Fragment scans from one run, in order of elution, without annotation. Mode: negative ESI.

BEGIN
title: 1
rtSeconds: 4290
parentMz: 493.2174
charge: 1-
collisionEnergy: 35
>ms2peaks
153.1385,18%
233.1158,41%
251.0855,62%
295.2567,100%
361.2030,29%
370.3969,16%
413.4618,18%
449.0822,37%
457.3594,57%
475.4069,30%
END

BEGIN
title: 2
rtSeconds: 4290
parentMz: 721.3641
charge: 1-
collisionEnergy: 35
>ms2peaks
397.1409,6%
675.2101,100%
676.3453,13%
END

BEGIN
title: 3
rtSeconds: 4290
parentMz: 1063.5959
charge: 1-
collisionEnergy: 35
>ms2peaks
617.3650,21%
651.1028,30%
772.9633,70%
916.2236,28%
973.5815,9%
1019.2772,35%
1045.3080,100%
1046.3621,39%
END

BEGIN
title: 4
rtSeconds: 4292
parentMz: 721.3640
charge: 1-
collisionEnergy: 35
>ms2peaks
397.2191,5%
675.1990,100%
676.2947,11%
END

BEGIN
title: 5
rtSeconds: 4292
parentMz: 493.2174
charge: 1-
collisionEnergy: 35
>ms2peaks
196.9004,24%
233.0398,100%
247.0825,29%
251.1663,26%
295.1463,80%
361.2789,41%
413.1845,38%
449.1889,38%
457.5591,31%
475.3869,54%
END

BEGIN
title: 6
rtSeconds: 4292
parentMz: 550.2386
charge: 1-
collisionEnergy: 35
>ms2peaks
254.1132,34%
290.0978,57%
308.1172,100%
370.2870,13%
452.4345,12%
496.2481,15%
506.2230,27%
514.5087,19%
516.5060,29%
531.9380,16%
END

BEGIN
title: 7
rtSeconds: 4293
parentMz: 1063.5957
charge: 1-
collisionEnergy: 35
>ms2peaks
540.0900,22%
673.8947,85%
733.6688,100%
821.5389,40%
939.6292,27%
1006.8264,30%
1017.3734,38%
1040.9984,86%
1045.5425,35%
1046.3264,50%
END

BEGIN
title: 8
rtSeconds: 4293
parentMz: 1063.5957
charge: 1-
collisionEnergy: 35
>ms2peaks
307.9287,37%
545.5114,16%
658.2028,33%
764.5341,45%
780.4196,33%
936.1437,74%
958.2576,38%
982.6495,47%
1020.3219,84%
1046.8726,100%
END

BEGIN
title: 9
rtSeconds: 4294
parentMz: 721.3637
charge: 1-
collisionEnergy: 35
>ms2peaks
397.2313,9%
675.1459,100%
676.2503,9%
END

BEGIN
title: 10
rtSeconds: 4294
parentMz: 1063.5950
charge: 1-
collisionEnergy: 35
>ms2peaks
387.1478,25%
565.2520,100%
622.4393,23%
752.4778,41%
902.0037,13%
922.4685,21%
999.4785,61%
1001.1106,25%
1016.9053,12%
1019.2661,93%
END

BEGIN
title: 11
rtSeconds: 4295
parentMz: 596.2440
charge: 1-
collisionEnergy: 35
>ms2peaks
484.3721,11%
498.4306,7%
516.3765,25%
520.3121,43%
542.3184,5%
552.2623,100%
578.2406,13%
END

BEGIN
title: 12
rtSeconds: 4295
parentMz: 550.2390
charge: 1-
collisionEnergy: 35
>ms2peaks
254.1062,47%
290.1094,64%
308.1650,100%
436.1085,14%
454.1516,11%
470.4617,14%
506.3922,18%
513.9217,19%
516.2131,34%
532.1513,14%
END

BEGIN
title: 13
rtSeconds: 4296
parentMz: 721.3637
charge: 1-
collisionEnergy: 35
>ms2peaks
393.3312,10%
397.4681,11%
398.3319,16%
399.2261,6%
481.2318,8%
644.7028,7%
663.2944,8%
676.2469,78%
677.2959,100%
701.2844,5%
END

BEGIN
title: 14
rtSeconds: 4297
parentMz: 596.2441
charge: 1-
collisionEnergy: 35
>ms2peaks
484.2503,12%
498.3192,9%
516.3525,27%
520.2335,58%
534.1394,3%
542.2317,5%
552.2787,100%
578.2976,9%
END

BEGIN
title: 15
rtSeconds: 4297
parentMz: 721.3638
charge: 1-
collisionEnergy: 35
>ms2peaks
398.1410,6%
429.4725,3%
450.8670,3%
484.5073,4%
528.8310,4%
676.2732,100%
677.2830,51%
679.2332,7%
692.9935,4%
704.8256,9%
END

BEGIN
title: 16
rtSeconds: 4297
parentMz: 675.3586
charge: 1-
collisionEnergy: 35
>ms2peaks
235.0317,4%
305.1462,7%
397.1768,100%
415.2256,37%
END

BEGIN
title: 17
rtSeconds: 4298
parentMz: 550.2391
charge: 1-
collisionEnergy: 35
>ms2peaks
254.1649,58%
289.9960,58%
308.1483,100%
451.1860,19%
454.1761,26%
470.3572,21%
496.5563,16%
506.3214,15%
514.3325,37%
516.3533,18%
END

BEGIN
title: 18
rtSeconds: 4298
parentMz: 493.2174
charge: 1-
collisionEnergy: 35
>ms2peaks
233.0602,48%
295.1093,59%
295.9504,64%
329.2363,55%
449.3816,51%
456.2998,43%
457.3112,100%
458.2281,100%
475.3680,55%
476.1396,76%
END

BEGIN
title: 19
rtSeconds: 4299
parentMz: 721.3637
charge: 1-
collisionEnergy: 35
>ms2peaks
256.2501,6%
391.3391,4%
392.4014,5%
397.2964,12%
407.4753,4%
417.4080,5%
676.2027,52%
677.1807,100%
677.8378,5%
705.3963,6%
END

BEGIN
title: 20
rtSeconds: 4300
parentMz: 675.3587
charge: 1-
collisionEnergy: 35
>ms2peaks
235.1499,6%
277.2126,6%
305.1439,6%
397.2585,100%
415.2798,41%
END

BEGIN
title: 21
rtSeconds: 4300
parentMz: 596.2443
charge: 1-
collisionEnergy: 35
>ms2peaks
484.2919,7%
498.4431,5%
516.3652,21%
520.2262,52%
542.5316,3%
552.2728,100%
578.3123,5%
END

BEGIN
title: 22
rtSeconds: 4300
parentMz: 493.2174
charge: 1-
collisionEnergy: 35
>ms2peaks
250.9905,25%
251.9945,33%
295.2417,21%
296.3408,32%
330.1478,18%
362.2529,42%
413.3720,24%
457.4386,16%
458.3543,100%
476.2507,64%
END

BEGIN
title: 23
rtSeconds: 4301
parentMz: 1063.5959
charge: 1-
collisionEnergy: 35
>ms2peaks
308.1792,11%
729.5734,24%
754.9705,5%
834.5890,38%
868.4376,7%
948.3195,100%
974.8977,71%
976.1202,26%
1047.0563,23%
1056.4547,53%
END

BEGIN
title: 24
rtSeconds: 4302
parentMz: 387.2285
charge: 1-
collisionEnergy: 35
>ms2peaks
221.0857,100%
341.1588,5%
343.3588,5%
369.3932,3%
END

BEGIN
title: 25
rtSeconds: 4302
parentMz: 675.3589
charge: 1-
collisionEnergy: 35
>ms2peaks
235.0905,5%
277.2795,4%
287.2071,5%
305.2603,4%
397.2557,100%
415.2189,40%
END

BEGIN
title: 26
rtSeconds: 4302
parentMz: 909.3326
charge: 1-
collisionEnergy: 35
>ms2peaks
699.3542,6%
712.4090,14%
713.3546,89%
715.4313,4%
727.4911,17%
733.3176,17%
767.3715,24%
861.3719,95%
873.4041,10%
891.3278,100%
END

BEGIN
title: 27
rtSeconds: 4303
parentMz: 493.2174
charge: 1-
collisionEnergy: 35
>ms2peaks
248.3051,66%
278.0623,51%
296.1917,70%
361.3553,46%
364.0539,53%
447.3027,46%
456.3317,100%
457.3862,69%
458.3182,94%
475.9106,88%
END

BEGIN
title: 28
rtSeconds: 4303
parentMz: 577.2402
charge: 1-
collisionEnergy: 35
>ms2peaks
390.2842,5%
473.2995,14%
503.2832,4%
517.2247,100%
533.2820,19%
END

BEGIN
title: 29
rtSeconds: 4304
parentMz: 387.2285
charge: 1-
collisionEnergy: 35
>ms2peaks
221.0791,100%
341.2469,9%
343.3009,5%
369.3398,3%
END

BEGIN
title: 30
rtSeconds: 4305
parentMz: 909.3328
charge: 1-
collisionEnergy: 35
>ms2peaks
699.2982,6%
711.3126,7%
712.3146,6%
713.3414,91%
727.3315,16%
733.2986,9%
767.2987,24%
861.4384,73%
873.4431,7%
891.3593,100%
END

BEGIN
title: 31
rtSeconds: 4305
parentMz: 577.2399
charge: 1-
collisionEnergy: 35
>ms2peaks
390.3087,4%
473.2544,14%
503.1862,3%
517.2764,100%
533.4117,16%
END

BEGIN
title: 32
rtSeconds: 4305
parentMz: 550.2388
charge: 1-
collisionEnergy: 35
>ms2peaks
220.0405,38%
254.1271,34%
290.2188,68%
306.9601,36%
308.2980,49%
309.0154,100%
455.1974,33%
507.3224,66%
515.5551,45%
533.0335,45%
END

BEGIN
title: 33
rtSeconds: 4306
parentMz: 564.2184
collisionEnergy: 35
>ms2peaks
269.1245,53%
270.1047,81%
294.2201,69%
394.2292,31%
432.2610,17%
445.2801,18%
476.4857,21%
484.4496,27%
520.3285,100%
546.3221,38%
END

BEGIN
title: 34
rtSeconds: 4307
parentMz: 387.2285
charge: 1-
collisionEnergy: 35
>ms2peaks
221.0293,100%
258.2663,7%
341.1761,19%
343.2441,11%
369.3625,3%
END

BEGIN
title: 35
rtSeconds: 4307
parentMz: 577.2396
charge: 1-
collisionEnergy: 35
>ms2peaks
473.2820,13%
517.2071,100%
533.3708,23%
END

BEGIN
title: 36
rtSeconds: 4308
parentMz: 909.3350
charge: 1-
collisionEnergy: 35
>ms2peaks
712.3677,8%
713.4315,86%
715.3945,6%
727.5143,30%
733.1925,11%
767.4234,39%
861.3873,95%
873.3378,13%
890.7602,4%
891.3983,100%
END

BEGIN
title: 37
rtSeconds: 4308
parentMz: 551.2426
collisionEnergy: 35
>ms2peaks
255.2039,32%
289.9429,25%
291.2836,33%
308.1838,100%
309.1631,67%
407.3467,22%
454.8705,24%
515.2479,68%
528.8803,34%
533.1306,25%
END

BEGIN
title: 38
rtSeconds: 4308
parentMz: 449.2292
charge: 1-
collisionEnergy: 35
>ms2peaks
225.0028,11%
226.0504,17%
240.1515,13%
241.0672,100%
251.2597,11%
373.4144,8%
387.2794,9%
405.2684,41%
417.2086,68%
430.9700,6%
END

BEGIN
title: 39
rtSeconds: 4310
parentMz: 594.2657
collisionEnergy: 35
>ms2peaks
280.1059,27%
298.0151,45%
334.1912,68%
352.1999,100%
534.4161,18%
540.3161,16%
550.1819,50%
563.2816,15%
566.3179,15%
576.4842,30%
END

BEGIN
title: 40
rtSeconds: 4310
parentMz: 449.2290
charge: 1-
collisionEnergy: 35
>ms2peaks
182.0407,4%
225.0588,6%
226.0328,14%
240.0081,10%
241.0439,100%
251.3003,5%
373.4073,6%
387.3897,5%
405.3131,38%
417.2462,49%
END

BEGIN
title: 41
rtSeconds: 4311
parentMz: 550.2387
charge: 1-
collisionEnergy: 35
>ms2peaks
254.1758,64%
255.2548,43%
290.1448,35%
291.0133,32%
308.1724,46%
309.1235,57%
455.3257,75%
507.3671,89%
515.3190,44%
533.3006,100%
END

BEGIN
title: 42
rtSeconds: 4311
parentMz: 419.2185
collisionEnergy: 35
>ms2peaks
207.0918,9%
223.1425,9%
225.2186,14%
273.0822,6%
292.1871,14%
355.2357,5%
357.2508,17%
373.3054,6%
375.2848,100%
401.2032,9%
END

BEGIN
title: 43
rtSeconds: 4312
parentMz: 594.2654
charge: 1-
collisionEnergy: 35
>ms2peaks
298.0444,20%
316.2639,11%
334.2746,50%
352.1820,100%
516.4902,10%
518.2397,11%
531.0380,12%
550.2228,32%
558.4231,15%
576.3361,23%
END

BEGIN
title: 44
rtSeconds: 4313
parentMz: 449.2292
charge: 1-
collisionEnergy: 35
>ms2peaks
225.2103,6%
226.0720,11%
239.9661,5%
241.1607,100%
373.2350,4%
387.2613,4%
405.3552,25%
417.3506,60%
430.9714,3%
END

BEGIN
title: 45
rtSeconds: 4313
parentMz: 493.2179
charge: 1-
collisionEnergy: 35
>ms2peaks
251.2390,20%
295.2292,100%
296.2121,21%
370.2288,8%
425.3187,9%
446.5034,12%
447.3981,31%
455.2255,10%
457.3094,39%
475.1428,9%
END

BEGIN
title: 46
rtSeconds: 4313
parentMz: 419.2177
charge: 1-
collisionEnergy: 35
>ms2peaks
207.1077,16%
221.1649,4%
223.0940,13%
225.1483,11%
292.2692,7%
355.3287,5%
357.3331,20%
373.4579,5%
375.2567,100%
401.2546,8%
END

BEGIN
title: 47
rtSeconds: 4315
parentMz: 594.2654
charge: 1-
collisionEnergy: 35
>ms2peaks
172.0254,10%
254.2703,10%
280.2144,15%
298.1924,43%
334.1155,100%
352.2464,81%
498.3943,10%
550.2152,38%
558.3167,18%
576.2589,18%
END

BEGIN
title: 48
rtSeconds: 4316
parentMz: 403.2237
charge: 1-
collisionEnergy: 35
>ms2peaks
205.2030,3%
274.2305,5%
276.2232,7%
357.1284,7%
359.2829,100%
END

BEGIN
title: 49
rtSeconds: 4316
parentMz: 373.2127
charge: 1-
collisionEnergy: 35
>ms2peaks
207.1295,100%
258.2967,4%
329.3326,4%
355.2652,19%
END

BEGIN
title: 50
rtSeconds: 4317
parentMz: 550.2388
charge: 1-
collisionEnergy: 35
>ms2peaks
219.8948,11%
254.0560,50%
290.0980,47%
308.1779,100%
454.1642,33%
504.0285,14%
506.1976,12%
514.2938,49%
516.1863,12%
523.2490,9%
END

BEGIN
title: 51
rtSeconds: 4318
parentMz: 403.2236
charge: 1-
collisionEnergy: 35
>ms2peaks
205.0898,3%
274.2163,5%
276.2714,8%
339.3633,4%
357.1896,6%
359.2946,100%
385.2173,3%
END

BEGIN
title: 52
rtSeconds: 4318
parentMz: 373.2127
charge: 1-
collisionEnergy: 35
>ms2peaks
207.0340,100%
329.1406,7%
355.2419,21%
END

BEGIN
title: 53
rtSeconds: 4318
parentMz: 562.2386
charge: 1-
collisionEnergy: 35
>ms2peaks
254.1047,17%
269.1083,100%
397.2989,25%
407.0628,9%
431.3021,16%
482.3829,10%
516.3147,9%
518.2661,8%
526.3461,19%
544.4810,11%
END

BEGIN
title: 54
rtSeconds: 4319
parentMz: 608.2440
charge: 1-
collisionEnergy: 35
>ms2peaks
402.3640,10%
453.2546,6%
484.3912,5%
510.4305,8%
528.3026,42%
546.3549,5%
564.3596,100%
572.0706,3%
589.3629,6%
590.4310,34%
END

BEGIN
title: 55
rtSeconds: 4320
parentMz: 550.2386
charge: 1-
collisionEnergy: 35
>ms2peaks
219.7628,12%
254.1676,12%
290.1754,52%
308.2119,100%
454.1746,20%
470.4620,17%
496.1915,19%
504.0403,19%
506.3963,18%
514.3541,30%
END

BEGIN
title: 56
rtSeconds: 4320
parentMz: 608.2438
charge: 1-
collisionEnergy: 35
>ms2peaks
402.3697,10%
409.4033,4%
453.2319,7%
510.3602,7%
528.3600,38%
546.3937,3%
554.1380,3%
563.4935,7%
564.3767,100%
590.2902,42%
END

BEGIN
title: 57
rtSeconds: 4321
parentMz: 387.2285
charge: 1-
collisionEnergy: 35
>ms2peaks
189.2193,17%
190.2162,9%
221.9690,49%
258.2203,100%
259.2065,76%
260.2608,9%
342.2924,11%
343.3264,51%
344.3385,65%
370.3400,15%
END

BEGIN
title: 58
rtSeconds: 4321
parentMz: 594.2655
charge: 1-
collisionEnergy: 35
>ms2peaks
254.2191,12%
272.1921,21%
484.4708,22%
498.3003,21%
516.2836,32%
520.2448,42%
542.3517,12%
552.2503,100%
577.8734,43%
578.4826,62%
END

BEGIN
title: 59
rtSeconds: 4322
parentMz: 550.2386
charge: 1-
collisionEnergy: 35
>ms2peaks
219.7885,13%
254.0870,19%
290.0790,30%
308.1479,100%
342.0834,12%
370.3801,12%
454.4028,35%
488.3317,15%
514.4783,14%
532.4002,19%
END

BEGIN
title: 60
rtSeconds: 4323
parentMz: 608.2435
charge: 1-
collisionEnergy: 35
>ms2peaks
402.4040,10%
453.3054,5%
484.4182,4%
510.4402,9%
528.3093,49%
546.3484,5%
564.3253,100%
572.3605,5%
589.6227,6%
590.3885,35%
END

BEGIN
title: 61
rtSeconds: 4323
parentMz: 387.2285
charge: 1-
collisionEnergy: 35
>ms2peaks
189.1588,16%
190.2017,9%
221.9915,75%
258.2204,100%
259.2457,56%
260.2114,10%
300.3576,27%
343.3356,61%
344.3031,52%
370.2802,15%
END

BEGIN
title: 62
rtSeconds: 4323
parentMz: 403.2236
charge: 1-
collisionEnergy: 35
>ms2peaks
276.2443,7%
339.3407,7%
357.2018,10%
359.2903,100%
385.0439,5%
END

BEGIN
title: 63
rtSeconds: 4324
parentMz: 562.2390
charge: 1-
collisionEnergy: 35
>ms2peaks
253.9174,26%
269.0922,100%
356.2151,7%
398.0743,7%
431.2099,28%
482.1375,13%
516.2878,13%
518.1650,20%
526.2578,10%
544.3676,20%
END

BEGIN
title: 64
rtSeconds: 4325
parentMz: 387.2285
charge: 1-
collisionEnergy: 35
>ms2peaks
189.1137,16%
222.0731,100%
258.2010,81%
259.2921,46%
260.2396,8%
300.3061,39%
326.3472,11%
343.3129,44%
344.3271,62%
370.3140,21%
END

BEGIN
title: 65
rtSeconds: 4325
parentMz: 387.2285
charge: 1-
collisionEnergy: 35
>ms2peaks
189.1084,19%
222.2003,54%
258.1736,100%
259.2492,23%
260.2257,7%
300.3385,32%
326.3018,7%
343.3223,56%
344.3900,35%
370.2592,13%
END

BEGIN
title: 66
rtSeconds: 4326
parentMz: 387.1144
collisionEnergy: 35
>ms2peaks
189.2089,16%
241.1338,7%
257.1107,7%
258.2782,100%
260.2053,10%
300.2618,17%
326.3279,7%
341.1723,23%
343.2985,57%
369.2567,8%
END

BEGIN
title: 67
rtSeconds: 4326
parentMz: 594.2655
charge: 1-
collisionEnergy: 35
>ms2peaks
272.1561,12%
484.4034,11%
516.3915,33%
520.1905,15%
542.5041,15%
546.3174,24%
552.1603,100%
560.3616,14%
578.2241,95%
578.9335,14%
END

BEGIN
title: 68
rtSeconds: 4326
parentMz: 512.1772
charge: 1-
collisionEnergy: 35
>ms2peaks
175.0643,100%
368.3677,37%
375.2756,22%
388.9065,18%
449.1141,25%
465.8953,82%
467.4265,34%
468.2032,31%
476.4598,31%
493.3700,19%
END

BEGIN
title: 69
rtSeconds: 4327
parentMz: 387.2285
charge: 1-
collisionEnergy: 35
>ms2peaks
189.1467,17%
221.1044,9%
231.1239,7%
258.2166,100%
260.2577,11%
300.3495,16%
326.3815,6%
341.1936,31%
343.2814,69%
369.3613,8%
END

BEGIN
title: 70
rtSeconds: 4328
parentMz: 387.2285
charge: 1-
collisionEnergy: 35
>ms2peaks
189.1580,17%
222.0453,100%
258.1564,89%
259.2294,21%
260.2494,7%
300.2869,38%
343.2788,50%
344.2587,37%
369.4021,8%
370.3869,21%
END

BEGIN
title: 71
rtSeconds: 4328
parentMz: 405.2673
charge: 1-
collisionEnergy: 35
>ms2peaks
341.3978,29%
343.3027,5%
359.2600,100%
361.3483,13%
END

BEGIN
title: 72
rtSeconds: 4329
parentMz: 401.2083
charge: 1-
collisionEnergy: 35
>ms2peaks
203.2271,5%
274.2991,5%
314.3723,4%
357.2733,100%
END

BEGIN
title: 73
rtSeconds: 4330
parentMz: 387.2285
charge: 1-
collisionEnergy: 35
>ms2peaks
189.1863,15%
221.1737,6%
241.2585,5%
258.1450,100%
260.3085,8%
300.3408,13%
326.3724,4%
341.1503,34%
343.3555,51%
369.2959,7%
END

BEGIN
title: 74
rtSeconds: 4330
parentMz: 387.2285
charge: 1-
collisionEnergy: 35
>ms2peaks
178.1450,6%
189.2171,8%
204.0994,9%
222.0861,100%
258.2173,40%
259.2172,12%
300.2250,33%
343.3572,26%
344.2924,32%
370.2330,21%
END

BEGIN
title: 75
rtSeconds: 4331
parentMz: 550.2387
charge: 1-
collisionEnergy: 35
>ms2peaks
253.9563,59%
290.1373,73%
290.9389,50%
308.2441,100%
309.0381,68%
361.7534,30%
505.1888,41%
507.3013,89%
515.2691,37%
526.1955,36%
END

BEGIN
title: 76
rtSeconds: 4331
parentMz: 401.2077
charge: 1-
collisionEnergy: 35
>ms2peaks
203.1445,4%
274.3154,4%
314.3109,5%
355.3286,3%
357.2911,100%
END

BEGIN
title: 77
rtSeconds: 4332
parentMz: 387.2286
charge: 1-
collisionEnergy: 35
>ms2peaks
189.2334,17%
221.1889,8%
241.1935,7%
257.2371,9%
258.2004,100%
260.2386,9%
300.2779,17%
341.2042,50%
343.2700,70%
369.3040,9%
END

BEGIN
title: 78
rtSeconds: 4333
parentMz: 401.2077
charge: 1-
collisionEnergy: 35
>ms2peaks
203.0975,5%
272.3318,3%
274.2148,3%
314.2786,4%
357.2802,100%
END

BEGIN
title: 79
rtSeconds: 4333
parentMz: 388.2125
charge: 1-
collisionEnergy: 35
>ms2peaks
205.1531,4%
222.0620,100%
223.1343,70%
258.2773,7%
259.2829,12%
301.2665,39%
343.3742,6%
345.2810,42%
370.4191,5%
371.3896,55%
END

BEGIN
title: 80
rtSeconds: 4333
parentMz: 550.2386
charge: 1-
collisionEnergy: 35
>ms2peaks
254.0890,29%
255.2962,25%
272.0929,25%
290.0542,30%
291.2525,65%
308.2164,75%
455.4152,41%
505.0801,62%
507.1754,100%
533.3886,24%
END

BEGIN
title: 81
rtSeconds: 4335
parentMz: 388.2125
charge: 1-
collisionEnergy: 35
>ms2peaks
204.0931,5%
222.0589,100%
223.1693,54%
258.2381,5%
259.2740,7%
343.3452,4%
344.3090,9%
345.3544,28%
370.4279,9%
371.3039,33%
END

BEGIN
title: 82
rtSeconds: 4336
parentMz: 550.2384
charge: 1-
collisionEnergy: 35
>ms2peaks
255.1139,53%
275.0788,38%
290.0560,64%
308.1816,100%
455.3019,43%
497.4554,42%
505.3005,53%
507.1198,68%
514.6662,37%
515.4153,50%
END

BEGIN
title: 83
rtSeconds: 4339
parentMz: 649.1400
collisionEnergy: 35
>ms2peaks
325.7681,8%
376.2642,6%
529.2191,10%
533.5225,5%
602.8350,15%
605.2029,100%
610.0229,7%
613.5750,6%
631.3231,17%
632.8550,11%
END

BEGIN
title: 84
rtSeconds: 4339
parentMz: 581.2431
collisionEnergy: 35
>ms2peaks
493.4111,38%
537.3605,100%
END

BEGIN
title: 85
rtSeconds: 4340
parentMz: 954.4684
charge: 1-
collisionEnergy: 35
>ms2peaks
308.2529,15%
583.5297,23%
645.6185,93%
663.4130,14%
680.8334,18%
681.4655,100%
802.2567,18%
834.2918,14%
936.2309,76%
936.8953,17%
END

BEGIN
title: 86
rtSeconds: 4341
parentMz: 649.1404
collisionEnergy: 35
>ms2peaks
397.1635,6%
401.3477,5%
461.0998,9%
575.7923,11%
589.7214,8%
603.0776,7%
605.1491,100%
612.9325,17%
630.8329,9%
631.7672,8%
END

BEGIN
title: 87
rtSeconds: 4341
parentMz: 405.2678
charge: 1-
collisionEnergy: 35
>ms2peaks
278.1514,4%
341.4078,19%
343.3386,5%
359.2943,100%
361.3504,72%
387.3304,10%
END

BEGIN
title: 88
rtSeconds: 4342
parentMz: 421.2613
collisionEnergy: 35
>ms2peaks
225.1037,53%
325.2106,36%
357.2845,100%
359.1994,15%
363.2607,17%
375.2520,68%
377.2013,46%
389.2968,20%
394.1879,11%
403.1837,35%
END

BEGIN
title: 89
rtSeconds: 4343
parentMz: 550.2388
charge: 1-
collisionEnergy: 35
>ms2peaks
254.1962,61%
272.1545,12%
290.1310,44%
308.2042,100%
454.2618,22%
496.1973,12%
505.9736,17%
506.6135,17%
514.3564,24%
532.4562,22%
END

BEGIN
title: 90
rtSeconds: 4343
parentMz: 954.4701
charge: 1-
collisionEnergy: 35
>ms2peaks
308.1387,40%
583.5981,35%
609.6478,22%
645.5624,58%
681.5015,95%
790.4081,17%
802.3784,19%
816.0539,17%
825.5309,16%
936.5110,100%
END

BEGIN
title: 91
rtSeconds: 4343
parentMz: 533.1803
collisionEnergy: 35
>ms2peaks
193.1405,38%
360.4313,44%
371.0719,40%
372.3118,35%
457.4890,32%
487.0528,71%
489.3270,48%
495.5787,34%
501.3973,62%
515.2031,100%
END

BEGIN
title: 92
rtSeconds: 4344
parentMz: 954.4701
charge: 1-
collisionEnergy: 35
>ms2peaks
308.1071,27%
645.7481,25%
646.6611,19%
681.4278,29%
682.4617,75%
817.3312,14%
826.7146,16%
919.1465,15%
937.4146,100%
938.6971,16%
END

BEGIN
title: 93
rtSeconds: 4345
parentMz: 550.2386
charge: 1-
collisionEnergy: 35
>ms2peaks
219.8694,19%
254.1311,41%
290.1520,49%
308.1470,100%
342.1912,19%
454.3033,19%
466.2195,21%
503.2422,20%
506.2126,44%
514.3834,41%
END

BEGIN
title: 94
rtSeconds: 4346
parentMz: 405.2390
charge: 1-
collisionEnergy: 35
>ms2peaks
233.2433,6%
278.2022,6%
341.3880,5%
343.3431,5%
359.2195,28%
361.2975,100%
END

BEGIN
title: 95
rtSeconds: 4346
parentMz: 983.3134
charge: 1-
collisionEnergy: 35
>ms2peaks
627.2258,82%
653.6267,50%
705.3435,47%
709.8350,66%
777.5138,28%
853.7550,51%
854.6870,33%
937.4495,100%
939.5084,41%
962.3531,38%
END

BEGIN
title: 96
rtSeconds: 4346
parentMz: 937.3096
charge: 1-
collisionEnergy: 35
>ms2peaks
677.3235,3%
773.5790,7%
799.3925,100%
817.5519,3%
892.7459,5%
END

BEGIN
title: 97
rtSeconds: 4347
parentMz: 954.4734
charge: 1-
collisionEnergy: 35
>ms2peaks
308.1392,13%
625.6406,11%
626.4363,12%
645.4541,66%
681.4342,100%
788.9830,10%
802.2673,31%
825.4015,36%
834.2629,14%
936.4133,82%
END

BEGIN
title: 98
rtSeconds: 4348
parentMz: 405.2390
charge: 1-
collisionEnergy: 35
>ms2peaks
233.2715,8%
278.1906,7%
343.3925,5%
359.2411,15%
361.3426,100%
END

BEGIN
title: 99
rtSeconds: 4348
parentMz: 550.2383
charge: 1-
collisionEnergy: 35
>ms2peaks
178.9775,18%
216.8241,13%
254.1418,38%
290.0391,32%
308.1200,100%
454.3409,38%
472.4340,15%
504.2253,18%
506.4234,45%
514.3259,25%
END

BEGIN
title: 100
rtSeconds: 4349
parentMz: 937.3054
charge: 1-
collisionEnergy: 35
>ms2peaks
799.3852,100%
END

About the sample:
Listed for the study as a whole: Petroselinum crispum, blank sample
Acquired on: LTQ-FT (Thermo Fisher Scientific)
Sample: treatment: cultivation shelf grown, 34S labeled; organism: Petroselinum crispum; cultivar: Paramount
Study: LC-MS analysis of parsley
